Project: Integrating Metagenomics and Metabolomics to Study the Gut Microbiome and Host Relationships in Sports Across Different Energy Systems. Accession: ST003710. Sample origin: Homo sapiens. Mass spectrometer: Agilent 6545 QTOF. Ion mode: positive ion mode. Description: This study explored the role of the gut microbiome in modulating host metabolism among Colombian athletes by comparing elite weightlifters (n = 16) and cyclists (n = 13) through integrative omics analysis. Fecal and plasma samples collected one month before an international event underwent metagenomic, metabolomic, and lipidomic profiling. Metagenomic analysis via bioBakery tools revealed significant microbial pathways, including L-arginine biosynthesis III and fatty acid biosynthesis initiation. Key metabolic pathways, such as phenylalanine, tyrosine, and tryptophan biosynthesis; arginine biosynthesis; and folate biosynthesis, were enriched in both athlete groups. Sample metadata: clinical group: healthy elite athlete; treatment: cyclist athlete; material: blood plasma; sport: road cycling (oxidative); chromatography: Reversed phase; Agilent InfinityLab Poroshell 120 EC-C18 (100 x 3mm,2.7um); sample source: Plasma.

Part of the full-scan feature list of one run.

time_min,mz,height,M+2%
8.91,1058.297,2.0e3,-
8.91,1058.423,1.9e3,-
8.92,270.280,2.5e3,-
8.92,332.299,1.5e3,-
8.92,223.005,1.5e3,-
8.92,250.029,1.4e3,-
8.94,235.005,4.5e3,-
8.94,209.154,2.3e3,-
8.94,135.080,2.0e3,-
8.94,965.599,1.8e3,-
8.94,952.389,1.7e3,-
8.94,123.117,1.1e3,-
8.94,1077.789,1.1e3,-
8.94,141.113,1.0e3,-
8.96,332.316,2.4e3,-
8.96,1067.180,2.0e3,-
8.96,760.585,1.7e3,-
8.96,106.942,1.3e3,-
8.96,1082.817,1.1e3,-
8.96,1073.677,1.1e3,-
8.97,1067.055,1.6e3,-
8.97,1083.063,1.1e3,-
8.99,288.255,3.2e3,-
8.99,1082.937,2.0e3,-
8.99,1066.806,1.3e3,-
8.99,1087.492,1.1e3,-
9.00,272.259,2.2e3,-
9.00,263.082,1.2e3,-
9.00,76.944,1.1e3,-
9.04,214.254,5.6e3,-
9.04,1066.931,1.8e3,-
9.04,140.068,1.1e3,-
9.05,412.306,1.8e3,-
9.07,68.982,1.1e3,-
9.10,965.612,1.1e3,-
9.14,616.176,1.2e3,-
9.15,289.327,6.7e3,-
9.17,106.086,5.5e3,-
9.17,356.280,4.2e3,-
9.17,332.297,2.0e3,-
9.17,286.275,1.7e3,-
9.19,230.263,5.5e3,-
9.20,388.306,3.0e3,-
9.22,285.206,2.9e3,-
9.22,251.127,2.3e3,-
9.22,102.092,1.9e3,-
9.22,153.055,1.8e3,-
9.22,1087.065,1.6e3,-
9.24,262.253,6.5e3,-
9.24,378.241,4.3e3,-
9.24,346.011,1.3e3,-
9.25,382.296,1.8e3,-
9.25,286.145,1.4e3,-
9.25,165.055,1.1e3,-
9.25,98.952,1.1e3,-
9.27,237.113,4.1e3,-
9.27,255.123,3.2e3,-
9.27,311.186,2.8e3,-
9.27,333.167,1.7e3,-
9.29,174.992,1.9e3,-
9.29,350.988,1.4e3,-
9.29,251.000,1.4e3,-
9.29,348.991,1.4e3,-
9.29,200.237,1.3e3,-
9.30,304.285,6.4e3,-
9.30,366.265,2.0e3,-
9.32,540.367,3.6e3,-
9.32,316.286,2.1e3,-
9.32,62.963,1.4e3,-
9.32,141.114,1.2e3,-
9.35,106.992,1.6e3,-
9.37,458.348,6.5e3,-
9.37,316.248,5.0e3,-
9.42,415.211,2.8e3,-
9.42,437.194,1.9e3,-
9.43,1087.129,6.1e3,-
9.43,194.118,5.2e3,-
9.43,416.215,2.3e3,-
9.43,1087.688,1.8e3,-
9.43,288.156,1.3e3,-
9.45,286.274,6.8e3,-
9.45,1087.189,6.5e3,-
9.45,1087.069,5.6e3,-
9.45,1078.999,5.2e3,-
9.45,1023.471,4.8e3,-
9.45,1023.360,4.3e3,-
9.45,268.264,4.2e3,-
9.45,1087.504,3.7e3,-
9.45,1078.937,3.7e3,-
9.45,1023.178,3.4e3,-
9.45,1023.531,3.4e3,-
9.45,1023.119,2.9e3,-
9.45,1079.693,2.1e3,-
9.45,1082.872,1.8e3,-
9.45,1087.812,1.7e3,-
9.45,966.447,1.6e3,-
9.45,959.339,1.6e3,-
9.45,1008.114,1.5e3,-
9.45,1082.490,1.4e3,-
9.45,702.342,1.3e3,-
9.45,1079.754,1.3e3,-
9.45,1016.237,1.2e3,-
9.45,1026.653,1.1e3,-
9.45,520.339,1.1e3,-
9.45,966.339,1.1e3,-
9.47,1079.061,7.1e3,-
9.47,1087.378,6.4e3,-
9.47,1023.418,4.8e3,-
9.47,1015.884,4.5e3,-
9.47,1023.300,4.4e3,-
9.47,1023.241,4.1e3,-
9.47,1015.941,3.6e3,-
9.47,1016.002,3.4e3,-
9.47,1071.183,3.2e3,-
9.47,1079.562,3.0e3,27
9.47,1015.590,3.0e3,-
9.47,1016.056,2.8e3,-
9.47,1023.589,2.4e3,-
9.47,1015.530,2.3e3,-
9.47,966.618,2.3e3,-
9.47,959.288,2.2e3,-
9.47,1090.493,1.5e3,-
9.47,1008.290,1.4e3,-
9.47,1090.689,1.3e3,-
9.47,1082.562,1.2e3,-
9.47,1023.770,1.1e3,-
9.47,1015.469,1.1e3,-
9.48,1015.824,5.4e3,-
9.48,1015.766,4.3e3,-
9.48,1086.940,3.5e3,-
9.48,1079.632,3.2e3,-
9.48,1071.238,3.1e3,-
9.48,959.441,2.8e3,-
9.48,1071.365,2.5e3,-
9.48,1071.304,2.4e3,-
9.48,1071.433,2.0e3,-
9.48,1073.059,1.9e3,-
9.48,959.661,1.7e3,-
9.48,1016.176,1.6e3,-
9.48,1016.121,1.6e3,-
9.48,1072.686,1.6e3,-
9.48,1073.000,1.6e3,-
9.48,1023.658,1.6e3,-
9.48,1008.409,1.6e3,-
9.48,1009.760,1.5e3,-
9.48,1080.869,1.3e3,-
9.48,959.695,1.1e3,-
9.48,1088.748,1.1e3,-
9.48,1019.170,1.1e3,-
9.48,1082.923,1.1e3,-
9.50,1015.650,4.3e3,-
9.50,1015.708,3.6e3,-
9.50,1078.878,2.3e3,-
9.50,277.253,2.0e3,-
9.50,1080.747,1.9e3,-
9.50,1008.171,1.9e3,-
9.50,966.525,1.7e3,-
9.50,1080.504,1.7e3,-
9.50,1070.995,1.7e3,-
9.50,959.225,1.5e3,-
9.50,1078.805,1.4e3,-
9.50,1088.572,1.3e3,-
9.50,1074.370,1.1e3,-
9.50,1008.224,1.1e3,-
9.50,952.281,1.1e3,-
9.52,1071.314,2.7e3,-
9.52,1071.122,2.1e3,-
9.52,87.924,1.6e3,-
9.52,1072.750,1.5e3,-
9.52,1090.561,1.4e3,-
9.52,1064.937,1.2e3,-
9.52,1016.942,1.2e3,-
9.52,1088.305,1.1e3,-
9.53,214.254,2.9e3,-
9.53,1071.063,2.3e3,-
9.53,1064.745,1.7e3,-
9.53,1071.685,1.3e3,-
9.53,1080.489,1.3e3,-
9.53,1065.125,1.1e3,-
9.53,1088.888,1.1e3,-
9.53,90.903,1.1e3,-
9.53,206.916,1.1e3,-
9.55,1072.869,2.3e3,-
9.55,1072.935,1.6e3,-
9.55,121.072,1.6e3,-
9.55,1008.465,1.4e3,-
9.55,1078.943,1.4e3,-
9.57,1073.251,1.4e3,-
9.57,1064.810,1.3e3,-
9.57,1073.122,1.1e3,-
9.57,966.389,1.1e3,-
9.58,316.284,3.3e3,-
9.58,1072.806,1.4e3,-
9.58,1023.516,1.2e3,-
9.58,447.312,1.1e3,-
9.60,1023.176,1.5e3,-
9.60,80.940,1.4e3,-
9.60,1065.059,1.1e3,-
9.62,128.950,1.5e3,-
9.63,358.295,4.4e3,-
9.63,272.258,2.3e3,-
9.63,76.943,1.4e3,-
9.65,105.033,5.1e3,-
9.65,77.039,2.3e3,-
9.65,1079.380,2.1e3,-
9.65,105.044,1.3e3,-
9.65,183.080,1.1e3,-
9.68,583.254,4.5e3,-
9.68,582.247,4.3e3,-
9.68,368.280,2.8e3,-
9.70,370.297,3.2e3,-
9.71,1079.069,1.9e3,-
9.71,209.154,1.5e3,-
9.71,1078.992,1.4e3,-
9.75,228.269,3.5e3,-
9.80,394.297,2.1e3,-
9.80,623.344,2.1e3,-
9.80,1079.196,1.7e3,-
9.81,1087.135,1.4e3,-
9.83,1087.070,1.4e3,-
9.85,585.272,1.8e3,-
9.85,84.937,1.3e3,-
9.85,198.186,1.2e3,-
9.85,257.116,1.2e3,-
9.86,235.133,2.0e3,-
9.88,1079.438,1.4e3,-
9.88,1079.513,1.2e3,-
9.88,295.226,1.1e3,-
9.90,1087.306,1.7e3,-
9.90,1079.186,1.4e3,-
9.90,1087.263,1.3e3,-
9.90,165.055,1.1e3,-
9.91,85.944,1.9e3,-
9.91,1087.381,1.7e3,-
9.91,492.310,1.3e3,-
9.93,393.309,2.0e3,-
9.93,1079.249,1.5e3,-
9.93,394.297,1.5e3,-
9.93,118.107,1.1e3,-
9.95,103.055,4.5e3,-
9.95,105.070,4.3e3,-
9.95,120.110,1.4e3,-
9.95,76.943,1.2e3,-
9.95,83.049,1.2e3,-
9.96,129.055,5.1e3,-
9.96,104.062,4.7e3,-
9.96,133.065,3.6e3,-
9.96,147.065,3.5e3,-
9.96,397.202,3.5e3,-
9.96,77.039,3.3e3,-
9.96,851.396,3.1e3,-
9.96,184.073,3.0e3,-
9.96,446.254,2.9e3,-
9.96,460.268,2.7e3,-
9.96,91.054,2.7e3,-
9.96,117.070,2.6e3,-
9.96,295.118,2.6e3,-
9.96,111.044,2.5e3,-
9.96,263.127,2.3e3,-
9.96,461.271,1.8e3,-
9.96,69.034,1.6e3,-
9.96,115.054,1.2e3,-
9.96,214.253,1.1e3,-
10.00,149.060,5.3e3,-
10.00,273.110,2.5e3,-
10.00,195.065,2.1e3,-
10.00,121.101,1.4e3,-
10.00,207.138,1.3e3,-
10.01,158.154,1.3e3,-
10.01,69.070,1.2e3,-
10.03,243.138,3.0e3,-
10.04,121.028,3.7e3,-
10.04,167.070,3.1e3,-
10.06,106.086,6.3e3,-
10.06,310.236,3.9e3,-
10.06,227.200,1.8e3,-
10.06,102.946,1.2e3,-
10.08,109.101,1.3e3,-
10.08,265.180,1.2e3,-
10.09,344.281,6.2e3,-
10.09,89.940,2.8e3,-
10.09,362.247,2.0e3,-
10.09,70.942,1.6e3,-
10.09,187.112,1.3e3,-
10.11,1079.320,1.2e3,-
10.13,158.191,1.8e3,-
10.13,160.061,1.1e3,-
10.16,544.339,1.2e3,-
10.16,1087.240,1.1e3,-
10.16,201.128,1.0e3,-
10.19,299.139,7.1e3,-
10.19,585.270,5.3e3,-
10.19,396.312,4.7e3,-
10.19,584.263,3.0e3,-
10.21,415.212,6.8e3,-
10.21,228.269,2.0e3,-
10.21,111.044,1.3e3,-
10.23,184.074,5.9e3,-
10.23,104.107,4.6e3,-
10.23,490.291,4.2e3,-
10.23,119.086,4.1e3,-
10.23,437.194,4.0e3,-
10.23,101.060,3.0e3,-
10.23,606.259,2.0e3,-
10.23,510.277,1.8e3,-
10.23,57.935,1.3e3,-
10.24,317.358,6.1e3,-
10.24,106.086,5.3e3,-
10.24,429.298,2.4e3,-
10.26,542.324,3.1e3,-
10.26,209.154,1.3e3,-
10.28,272.295,5.0e3,-
10.28,95.085,1.1e3,-
10.31,1087.130,1.0e3,-
10.33,282.280,5.2e3,-
10.33,512.336,2.1e3,-
10.34,476.278,5.3e3,-
10.34,87.924,1.4e3,-
10.34,93.984,1.3e3,-
10.39,540.308,2.6e3,-
10.39,104.107,2.3e3,-
10.39,617.243,1.3e3,-
10.39,500.279,1.2e3,-
10.41,382.272,2.6e3,-
10.41,265.180,1.4e3,-
10.41,656.275,1.1e3,-
10.42,374.327,1.8e3,-
10.42,486.380,1.6e3,-
10.46,766.572,1.5e3,-
10.46,293.211,1.1e3,-
10.46,416.337,1.1e3,-
10.47,317.359,6.6e3,-
10.47,77.039,4.7e3,-
10.47,298.310,3.1e3,-
10.47,95.049,1.5e3,-
10.47,360.327,1.4e3,-
10.47,415.211,1.3e3,-
10.47,242.283,1.0e3,-
10.51,255.138,3.2e3,-
10.51,300.290,2.3e3,-
10.51,314.306,1.2e3,-
10.52,509.336,2.2e3,-
10.52,151.039,1.9e3,-
10.52,115.963,1.3e3,-
10.54,272.295,4.9e3,-
10.54,357.279,3.7e3,-
10.54,360.348,3.6e3,-
10.54,229.086,2.9e3,-
10.54,337.274,1.7e3,-
10.56,235.206,2.4e3,-
10.56,72.946,1.6e3,-
10.57,305.117,6.4e3,-
10.57,332.316,2.5e3,-
10.57,544.340,1.8e3,-
10.59,305.338,2.2e3,-
10.59,114.092,1.1e3,-
10.61,344.280,1.9e3,-
10.61,97.953,1.1e3,-
10.62,422.327,4.9e3,-
10.62,99.959,1.3e3,-
10.64,516.307,6.3e3,-
10.64,184.074,5.1e3,-
10.64,585.270,4.7e3,-
10.64,104.107,4.5e3,-
10.64,593.243,2.4e3,-
10.64,632.275,2.0e3,-
10.64,536.295,1.9e3,-
10.64,583.215,1.7e3,-
10.64,583.255,1.2e3,-
10.66,299.139,4.5e3,-
10.66,584.264,2.5e3,-
10.67,281.052,5.0e3,-
10.67,207.034,1.5e3,-
10.67,141.114,1.1e3,-
10.69,282.052,2.0e3,-
10.69,297.083,1.8e3,-
10.69,224.063,1.1e3,-
10.72,299.307,1.4e3,-
10.74,107.049,4.4e3,-
10.77,314.305,3.6e3,-
10.77,412.322,2.4e3,-
10.77,413.326,1.3e3,-
10.79,369.352,1.5e3,-
10.79,195.121,1.1e3,-
10.80,418.307,3.5e3,-
10.80,121.072,1.4e3,-
10.84,478.332,2.6e3,-
10.84,442.354,1.3e3,-
10.85,579.293,5.4e3,-
10.85,295.227,4.0e3,-
10.85,269.118,4.0e3,-
10.85,277.217,1.9e3,-
10.87,409.221,2.3e3,-
10.87,200.202,2.3e3,-
10.89,546.797,3.3e3,-
10.89,687.244,3.0e3,-
10.89,526.294,2.6e3,-
10.89,385.274,1.5e3,-
10.89,242.284,1.3e3,-
10.89,796.523,1.2e3,-
